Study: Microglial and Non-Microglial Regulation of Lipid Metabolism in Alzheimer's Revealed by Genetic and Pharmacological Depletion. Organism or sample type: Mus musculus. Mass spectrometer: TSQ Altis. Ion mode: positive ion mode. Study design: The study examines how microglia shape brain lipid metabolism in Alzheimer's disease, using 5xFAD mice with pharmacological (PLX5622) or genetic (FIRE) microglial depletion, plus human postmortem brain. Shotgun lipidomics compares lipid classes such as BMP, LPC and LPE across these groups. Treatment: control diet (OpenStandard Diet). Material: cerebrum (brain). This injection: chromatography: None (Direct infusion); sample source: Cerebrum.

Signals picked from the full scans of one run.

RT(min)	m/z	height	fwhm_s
0.75	978.7	2.4e5	269
0.75	545.8	2.3e5	8
0.75	959.3	2.2e5	289
0.77	527.1	4.1e5	18
0.77	845.6	3.8e5	522
0.77	853.6	3.7e5	334
0.77	677.5	3.5e5	9
0.77	870.6	3.4e5	284
0.77	633.1	3.1e5	12
0.77	601.5	3.0e5	15
0.77	865.6	3.0e5	286
0.77	544.1	2.9e5	24
0.77	553.5	2.9e5	48
0.77	939.7	2.7e5	14
0.77	992.2	2.7e5	269
0.77	925.4	2.7e5	268
0.77	940.7	2.7e5	27
0.77	892.3	2.6e5	266
0.77	714.0	2.5e5	13
0.77	910.5	2.4e5	291
0.77	562.5	2.4e5	22
0.77	998.9	2.4e5	271
0.78	700.5	9.0e5	298
0.78	827.7	4.5e5	271
0.78	824.0	3.5e5	10
0.78	575.2	3.4e5	22
0.78	563.1	3.2e5	14
0.78	645.6	3.1e5	9
0.78	942.9	2.7e5	15
0.78	918.0	2.5e5	21
0.78	997.6	2.2e5	285
0.80	749.1	9.2e5	12
0.80	778.9	7.9e5	6
0.80	732.2	4.6e5	9
0.80	690.0	3.2e5	27
0.80	975.3	2.4e5	6
0.80	984.7	2.3e5	302
0.80	881.8	2.3e5	6
0.80	983.7	2.2e5	278
0.82	828.5	5.5e5	282
